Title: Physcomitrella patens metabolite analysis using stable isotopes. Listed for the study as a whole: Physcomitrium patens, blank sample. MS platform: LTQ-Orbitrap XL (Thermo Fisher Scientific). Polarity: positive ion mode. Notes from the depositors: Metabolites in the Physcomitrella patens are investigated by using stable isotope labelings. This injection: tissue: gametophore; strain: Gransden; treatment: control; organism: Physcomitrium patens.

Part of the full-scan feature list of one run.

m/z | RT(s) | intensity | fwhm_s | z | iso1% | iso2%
110.020 | 1546 | 8.0e4 | 21 | - | - | -
476.249 | 1546 | 4.8e4 | 13 | 1 | 21 | -
459.223 | 1546 | 3.7e4 | 13 | 1 | 29 | -
441.212 | 1546 | 2.3e4 | 10 | - | - | -
130.008 | 1548 | 2.5e4 | 401 | - | - | -
529.228 | 1551 | 2.0e4 | 10 | 1 | 22 | -
418.244 | 1553 | 2.0e4 | 13 | 1 | 21 | -
368.192 | 1559 | 2.2e4 | 13 | - | - | -
589.098 | 1559 | 1.6e4 | 23 | 1 | 30 | -
581.317 | 1559 | 1.6e4 | 23 | 1 | 32 | -
509.259 | 1559 | 1.4e4 | 13 | - | - | -
539.249 | 1561 | 1.2e5 | 10 | 1 | 29 | -
171.034 | 1561 | 2.9e4 | 403 | - | - | -
556.275 | 1561 | 2.6e4 | 13 | 1 | 29 | -
180.159 | 1564 | 7.4e4 | 10 | 1 | 8 | -
374.217 | 1564 | 3.1e4 | 13 | 1 | 20 | -
158.003 | 1566 | 1.4e5 | 23 | - | - | -
107.070 | 1566 | 4.1e4 | 13 | - | - | -
208.191 | 1566 | 4.1e4 | 13 | - | - | -
474.233 | 1566 | 2.1e4 | 10 | 1 | 18 | -
515.249 | 1566 | 2.0e4 | 13 | 1 | 26 | -
110.020 | 1569 | 9.1e4 | 18 | - | - | -
173.030 | 1569 | 3.1e4 | 683 | - | - | -
112.018 | 1569 | 1.5e4 | 13 | - | - | -
318.191 | 1571 | 3.3e4 | 13 | 1 | 13 | -
374.244 | 1577 | 4.0e4 | 10 | 1 | 19 | -
516.244 | 1577 | 1.6e4 | 10 | - | - | -
539.249 | 1579 | 9.2e4 | 13 | 1 | 25 | -
649.287 | 1579 | 7.1e4 | 13 | 1 | 36 | -
481.207 | 1579 | 3.6e4 | 13 | 1 | 20 | -
556.275 | 1579 | 1.8e4 | 10 | - | - | -
110.020 | 1582 | 9.2e4 | 34 | - | - | -
541.264 | 1582 | 4.6e4 | 13 | - | - | -
571.087 | 1582 | 3.2e4 | 16 | 1 | 33 | -
102.091 | 1587 | 1.4e5 | 52 | - | - | -
171.149 | 1587 | 1.3e5 | 53 | - | - | -
557.259 | 1587 | 4.8e4 | 13 | 1 | 29 | -
587.082 | 1587 | 1.9e4 | 16 | 1 | 36 | -
478.228 | 1590 | 2.3e4 | 13 | - | - | -
112.018 | 1590 | 1.5e4 | 21 | - | - | -
356.228 | 1592 | 1.1e5 | 13 | 1 | 16 | -
197.117 | 1592 | 7.3e4 | 16 | 1 | 10 | -
177.149 | 1592 | 3.5e4 | 10 | - | - | -
242.175 | 1592 | 1.9e4 | 13 | - | - | -
195.088 | 1595 | 6.9e4 | 647 | - | - | -
309.227 | 1595 | 1.4e4 | 33 | - | - | -
232.980 | 1600 | 6.5e4 | 33 | 1 | 4 | -
251.164 | 1600 | 1.5e4 | 15 | - | - | -
112.018 | 1603 | 2.3e4 | 25 | - | - | -
855.119 | 1605 | 6.0e4 | 13 | 1 | 57 | 15
428.063 | 1605 | 3.0e4 | 13 | 2 | 45 | -
289.043 | 1605 | 2.2e4 | 27 | - | - | -
245.988 | 1605 | 1.9e4 | 25 | - | - | -
201.008 | 1608 | 1.5e4 | 25 | - | - | -
149.956 | 1610 | 1.7e4 | 15 | - | - | -
238.201 | 1613 | 8.7e4 | 15 | 1 | 12 | -
111.020 | 1613 | 7.4e4 | 27 | - | - | -
216.159 | 1613 | 5.6e4 | 10 | 1 | 10 | -
635.271 | 1613 | 4.8e4 | 72 | - | - | -
151.097 | 1613 | 3.8e4 | 17 | - | - | -
229.141 | 1613 | 2.8e4 | 15 | - | - | -
133.086 | 1613 | 1.5e4 | 17 | - | - | -
198.149 | 1613 | 1.5e4 | 10 | - | - | -
158.003 | 1615 | 1.4e5 | 35 | - | - | -
207.163 | 1615 | 1.7e4 | 10 | - | - | -
539.249 | 1617 | 1.9e4 | 12 | - | - | -
521.238 | 1617 | 1.7e4 | 10 | - | - | -
633.256 | 1617 | 1.4e4 | 12 | 1 | 33 | -
607.108 | 1622 | 9.6e4 | 20 | 1 | 31 | 6
589.098 | 1622 | 9.1e4 | 20 | 1 | 32 | 5
649.287 | 1627 | 2.0e4 | 13 | 1 | 30 | -
573.103 | 1630 | 9.2e4 | 13 | 1 | 35 | -
366.191 | 1630 | 2.0e4 | 13 | 1 | 29 | -
225.148 | 1630 | 1.6e4 | 13 | - | - | -
605.093 | 1633 | 3.1e4 | 16 | 1 | 34 | -
112.018 | 1633 | 1.5e4 | 13 | - | - | -
649.250 | 1638 | 2.1e4 | 10 | 1 | 34 | -
423.223 | 1646 | 3.3e4 | 10 | - | - | -
132.004 | 1646 | 2.6e4 | 268 | - | - | -
530.260 | 1648 | 4.6e4 | 13 | 1 | 26 | -
623.270 | 1648 | 2.7e4 | 13 | 1 | 38 | -
640.296 | 1648 | 1.6e4 | 13 | 1 | 31 | -
251.185 | 1651 | 1.5e4 | 31 | - | - | -
341.244 | 1653 | 7.9e4 | 10 | 1 | 15 | -
291.196 | 1653 | 1.9e4 | 13 | - | - | -
621.088 | 1653 | 1.7e4 | 16 | 1 | 33 | -
105.055 | 1656 | 1.2e5 | 16 | - | - | -
453.248 | 1656 | 9.2e4 | 18 | 1 | 24 | -
161.117 | 1656 | 5.1e4 | 10 | - | - | -
855.119 | 1656 | 4.5e4 | 13 | 1 | 50 | 17
537.291 | 1656 | 2.7e4 | 10 | - | - | -
694.364 | 1656 | 2.3e4 | 13 | 1 | 33 | -
247.169 | 1656 | 1.7e4 | 16 | 1 | 13 | -
161.081 | 1659 | 4.6e4 | 13 | - | - | -
129.055 | 1659 | 2.9e4 | 18 | - | - | -
694.307 | 1661 | 1.0e5 | 10 | 1 | 39 | -
696.323 | 1666 | 1.2e5 | 13 | 1 | 37 | 7
158.003 | 1669 | 1.3e5 | 44 | - | - | -
110.020 | 1669 | 9.0e4 | 67 | - | - | -
713.349 | 1669 | 2.4e4 | 13 | 1 | 38 | -
274.165 | 1669 | 2.4e4 | 13 | 1 | 18 | -
102.091 | 1672 | 1.3e5 | 69 | - | - | -
112.018 | 1674 | 1.6e4 | 47 | - | - | -
649.287 | 1677 | 2.9e4 | 13 | 1 | 35 | -
516.280 | 1677 | 2.8e4 | 13 | 1 | 22 | -
311.233 | 1677 | 2.1e4 | 13 | 1 | 16 | -
201.131 | 1682 | 1.6e4 | 129 | - | - | -
539.249 | 1682 | 1.4e4 | 13 | 1 | 27 | -
573.103 | 1687 | 4.0e4 | 13 | 1 | 35 | -
110.020 | 1693 | 7.4e4 | 22 | - | - | -
499.254 | 1693 | 1.8e4 | 28 | 1 | 25 | -
289.071 | 1693 | 1.6e4 | 12 | - | - | -
313.249 | 1695 | 3.2e4 | 12 | - | - | -
453.248 | 1695 | 1.8e4 | 12 | - | - | -
552.302 | 1697 | 1.6e4 | 14 | - | - | -
201.039 | 1700 | 1.4e5 | 11 | 1 | 5 | -
478.113 | 1700 | 1.4e5 | 11 | 1 | 17 | 2
305.123 | 1700 | 1.3e5 | 11 | 1 | 14 | -
102.091 | 1700 | 1.3e5 | 16 | - | - | -
456.244 | 1700 | 1.1e5 | 9 | 1 | 17 | -
335.134 | 1700 | 9.6e4 | 11 | - | - | -
406.056 | 1700 | 8.4e4 | 11 | 1 | 11 | 10
299.113 | 1700 | 7.0e4 | 11 | 1 | 11 | -
353.144 | 1700 | 6.3e4 | 11 | 1 | 14 | -
673.255 | 1700 | 5.4e4 | 11 | - | - | -
293.087 | 1700 | 5.3e4 | 11 | 1 | 10 | -
463.158 | 1700 | 5.2e4 | 11 | 1 | 13 | -
407.191 | 1700 | 4.6e4 | 11 | 1 | 13 | -
232.078 | 1700 | 4.5e4 | 11 | 2 | 16 | -
275.076 | 1700 | 4.4e4 | 11 | - | - | -
902.308 | 1700 | 4.3e4 | 9 | 1 | 55 | -
456.208 | 1700 | 4.0e4 | 12 | 1 | 24 | -
537.291 | 1700 | 3.9e4 | 11 | 1 | 23 | -
405.048 | 1700 | 3.8e4 | 11 | - | - | -
143.034 | 1700 | 3.5e4 | 11 | - | - | -
195.102 | 1700 | 3.4e4 | 11 | - | - | -
421.079 | 1700 | 3.0e4 | 11 | - | - | -
105.018 | 1700 | 2.9e4 | 11 | - | - | -
110.557 | 1700 | 2.4e4 | 11 | - | - | -
444.175 | 1700 | 2.4e4 | 11 | - | - | -
311.097 | 1700 | 2.3e4 | 11 | - | - | -
195.545 | 1700 | 2.2e4 | 11 | - | - | -
830.251 | 1700 | 2.2e4 | 9 | - | - | -
219.050 | 1700 | 2.2e4 | 11 | - | - | -
319.102 | 1700 | 2.0e4 | 11 | - | - | -
229.034 | 1700 | 1.9e4 | 11 | - | - | -
664.259 | 1700 | 1.8e4 | 7 | - | - | -
203.057 | 1700 | 1.8e4 | 11 | - | - | -
145.050 | 1700 | 1.8e4 | 11 | - | - | -
495.165 | 1700 | 1.7e4 | 11 | 1 | 25 | -
290.087 | 1700 | 1.6e4 | 11 | - | - | -
554.317 | 1700 | 1.5e4 | 9 | - | - | -
509.271 | 1700 | 1.4e4 | 11 | - | - | -
371.225 | 1700 | 1.4e4 | 52 | 1 | 23 | -
289.972 | 1700 | 1.4e4 | 11 | - | - | -
497.114 | 1700 | 1.4e4 | 9 | - | - | -
365.017 | 1700 | 1.4e4 | 11 | - | - | -
463.149 | 1700 | 1.3e4 | 14 | - | - | -
806.251 | 1702 | 5.5e4 | 29 | 1 | 31 | 9
213.039 | 1702 | 2.6e4 | 11 | - | - | -
484.239 | 1702 | 1.8e4 | 11 | - | - | -
281.102 | 1702 | 1.8e4 | 11 | - | - | -
211.043 | 1702 | 1.5e4 | 11 | - | - | -
843.364 | 1704 | 2.2e4 | 16 | 1 | 48 | -
394.207 | 1706 | 2.8e4 | 12 | 1 | 16 | -
171.149 | 1709 | 1.1e5 | 34 | - | - | -
587.082 | 1709 | 2.5e4 | 15 | 1 | 34 | -
111.020 | 1714 | 8.5e4 | 37 | - | - | -
694.307 | 1714 | 5.6e4 | 13 | 1 | 31 | -
112.018 | 1714 | 3.2e4 | 18 | - | - | -
303.884 | 1714 | 2.4e4 | 13 | - | - | -
571.087 | 1717 | 2.7e4 | 15 | 1 | 29 | -
184.961 | 1717 | 2.2e4 | 13 | - | - | -
213.112 | 1717 | 1.8e4 | 13 | - | - | -
201.008 | 1717 | 1.7e4 | 13 | - | - | -
149.956 | 1717 | 1.6e4 | 15 | - | - | -
177.091 | 1717 | 1.5e4 | 10 | - | - | -
358.234 | 1719 | 2.4e4 | 13 | - | - | -
403.291 | 1719 | 1.4e4 | 10 | - | - | -
158.003 | 1722 | 1.2e5 | 18 | 1 | 4 | -
177.149 | 1722 | 9.4e4 | 10 | - | - | -
110.020 | 1722 | 8.5e4 | 18 | - | - | -
425.202 | 1722 | 6.1e4 | 10 | 1 | 21 | -
866.422 | 1722 | 1.7e4 | 10 | - | - | -
444.233 | 1722 | 1.5e4 | 10 | - | - | -
289.071 | 1727 | 1.7e4 | 15 | - | - | -
171.149 | 1729 | 1.2e5 | 130 | - | - | -
637.287 | 1732 | 3.4e4 | 13 | 1 | 38 | -
587.082 | 1732 | 2.8e4 | 18 | 1 | 32 | -
102.091 | 1734 | 1.4e5 | 28 | - | - | -
158.003 | 1737 | 1.1e5 | 38 | - | - | -
694.307 | 1737 | 3.3e4 | 12 | 1 | 36 | -
634.195 | 1737 | 2.0e4 | 12 | 1 | 33 | -
556.275 | 1742 | 5.9e4 | 13 | 1 | 32 | -
271.242 | 1744 | 4.1e4 | 10 | 1 | 20 | -
181.122 | 1747 | 6.7e4 | 13 | 1 | 7 | -
591.113 | 1747 | 4.5e4 | 15 | 1 | 26 | 5
573.103 | 1747 | 2.6e4 | 23 | 1 | 30 | -
163.112 | 1747 | 1.4e4 | 10 | - | - | -
619.276 | 1749 | 2.6e4 | 43 | 1 | 37 | -
